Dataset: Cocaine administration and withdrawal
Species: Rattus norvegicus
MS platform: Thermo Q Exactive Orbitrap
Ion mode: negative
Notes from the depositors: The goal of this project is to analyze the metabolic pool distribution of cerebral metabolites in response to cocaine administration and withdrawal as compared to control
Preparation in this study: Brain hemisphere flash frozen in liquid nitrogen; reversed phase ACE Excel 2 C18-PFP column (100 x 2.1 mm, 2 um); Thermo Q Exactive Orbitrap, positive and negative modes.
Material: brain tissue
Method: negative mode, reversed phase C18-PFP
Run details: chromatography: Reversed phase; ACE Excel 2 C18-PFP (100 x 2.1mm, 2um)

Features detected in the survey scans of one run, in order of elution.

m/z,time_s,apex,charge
385.0,56,7.0e3,-
228.1,56,6.3e3,-
219.1,56,5.5e3,-
233.0,56,3.2e4,1
838.2,56,1.3e4,-
217.1,56,1.2e4,-
296.1,56,7.6e3,1
382.2,57,3.3e4,1
839.2,57,1.2e4,1
605.0,57,1.1e4,-
587.0,57,7.2e3,1
545.2,57,6.4e3,-
763.2,57,1.6e4,-
318.1,57,1.1e4,-
417.3,58,6.1e3,-
278.2,58,5.9e3,-
831.0,58,5.2e3,1
199.1,58,9.1e3,-
222.1,58,5.4e3,-
196.0,59,3.4e4,-
606.1,59,8.2e3,1
612.0,59,6.2e3,1
146.1,59,5.6e3,-
862.2,59,5.5e3,1
416.2,59,2.1e4,-
346.2,59,8.2e3,1
229.2,59,6.1e3,-
265.2,60,1.3e4,1
817.0,60,9.1e3,1
764.2,60,6.3e3,-
871.2,60,5.7e3,1
160.0,61,3.4e4,-
867.1,61,3.1e4,1
949.2,61,1.2e4,1
205.1,61,1.0e4,-
826.2,61,9.5e3,-
604.9,61,8.2e3,-
853.0,61,6.5e3,1
187.1,61,1.0e4,-
971.1,62,2.5e4,1
245.2,62,1.2e4,-
589.0,62,1.0e4,1
531.9,62,8.3e3,-
549.0,62,1.5e4,1
408.0,62,1.1e4,1
236.1,62,1.1e4,-
193.1,62,9.3e3,-
336.1,62,7.6e3,-
611.0,62,6.1e3,-
542.2,62,5.4e3,1
363.0,63,3.5e4,1
486.9,63,2.1e4,1
547.9,63,1.2e4,-
372.1,63,2.0e4,1
424.9,63,6.5e3,-
909.1,63,5.9e3,1
192.0,64,2.5e4,-
147.1,64,9.2e3,-
342.2,64,9.2e3,1
249.0,64,7.5e3,-
310.1,65,1.3e4,1
818.1,65,8.4e3,1
167.1,65,6.7e3,-
291.2,65,5.4e3,-
195.9,65,3.4e4,1
303.0,65,2.9e4,1
631.1,65,2.5e4,1
154.0,65,1.4e4,-
299.1,65,1.3e4,-
259.1,65,1.2e4,1
300.0,65,1.1e4,1
345.1,65,8.4e3,1
630.1,65,8.2e3,-
100.1,65,7.3e3,-
536.0,65,6.8e3,1
302.2,65,6.6e3,-
533.1,65,6.3e3,1
477.3,65,6.0e3,1
978.3,65,3.1e4,-
628.1,65,2.2e4,1
625.0,65,1.5e4,-
230.1,65,1.3e4,1
262.1,65,6.9e3,-
329.1,65,6.2e3,-
729.1,65,6.2e3,1
397.1,66,2.7e4,1
394.1,66,2.2e4,1
215.1,66,8.4e3,-
212.1,66,6.1e3,-
245.1,67,3.2e4,1
376.2,67,1.1e4,-
145.0,67,1.2e4,-
217.0,67,1.1e4,1
121.0,67,2.3e4,-
253.1,67,2.2e4,-
347.0,67,1.2e4,1
271.1,67,6.3e3,-
791.4,68,1.8e4,1
337.1,68,1.6e4,-
918.3,68,1.2e4,1
242.0,68,1.1e4,-
254.1,69,1.7e4,-
413.1,69,1.3e4,1
848.9,69,6.7e3,-
362.1,70,2.2e4,1
168.1,71,1.2e4,-
996.0,71,7.4e3,-
251.1,71,5.5e3,-
553.0,72,6.0e3,1
286.1,72,7.7e3,-
322.2,72,5.2e3,1
767.0,73,9.4e3,-
233.0,73,6.2e3,1
170.0,73,6.2e3,-
864.9,73,5.5e3,-
577.3,73,1.1e4,1
542.1,74,7.2e3,-
276.1,74,2.4e4,-
925.2,74,2.1e4,1
361.1,74,1.6e4,1
187.1,74,5.8e3,-
216.1,75,1.6e4,1
359.1,75,1.4e4,1
248.0,75,7.1e3,-
287.1,75,5.3e3,-
996.0,75,1.3e4,1
180.0,75,6.9e3,-
203.2,75,6.4e3,-
167.2,75,6.3e3,-
405.2,76,5.7e3,1
544.2,77,1.4e4,1
494.2,78,2.6e4,1
358.1,78,1.1e4,-
329.2,78,7.4e3,-
234.9,78,5.2e3,-
206.1,78,1.2e4,-
929.1,78,7.9e3,1
277.1,78,7.0e3,-
299.1,78,6.9e3,1
191.1,78,6.2e3,-
747.1,78,5.9e3,-
245.2,79,2.3e4,1
109.0,79,6.0e3,-
484.9,79,6.6e3,-
461.3,80,1.2e4,1
230.2,80,8.3e3,-
396.3,80,6.9e3,-
335.0,81,1.2e4,-
149.0,81,1.2e4,-
336.1,81,5.7e3,-
575.2,81,2.7e4,1
337.1,81,1.2e4,1
398.1,82,2.1e4,-
499.3,82,1.2e4,1
582.2,82,9.0e3,1
137.1,82,8.0e3,-
737.9,82,3.6e4,1
656.9,82,1.9e4,-
273.1,82,1.5e4,-
370.1,82,1.3e4,1
491.3,82,7.3e3,1
250.1,82,5.6e3,-
656.2,83,2.6e4,-
385.2,83,2.3e4,1
802.8,83,1.6e4,-
473.0,83,8.4e3,1
883.8,83,3.6e4,-
329.1,83,3.5e4,1
515.0,83,9.5e3,-
379.2,83,6.6e3,1
788.6,83,6.3e3,-
964.7,84,2.0e4,-
958.5,84,7.1e3,-
902.2,84,6.4e3,-
623.1,84,6.2e3,-
841.1,84,6.1e3,-
148.1,84,6.0e3,-
401.2,84,3.0e4,1
116.0,84,2.0e4,-
581.3,84,1.3e4,-
362.1,84,6.4e3,-
187.5,84,5.7e3,-
869.1,84,5.3e3,-
188.1,84,3.0e4,1
274.1,84,2.6e4,1
358.2,84,1.2e4,-
661.9,84,6.9e3,1
440.2,85,1.1e4,-
472.3,85,6.6e3,-
260.1,85,3.5e4,1
225.2,85,1.4e4,-
503.9,85,1.0e4,1
215.2,85,6.4e3,-
386.1,86,3.1e4,1
197.1,86,8.0e3,-
578.3,86,7.7e3,1
520.0,86,7.2e3,-
281.2,86,6.8e3,-
546.2,86,6.7e3,1
97.0,86,6.6e3,-
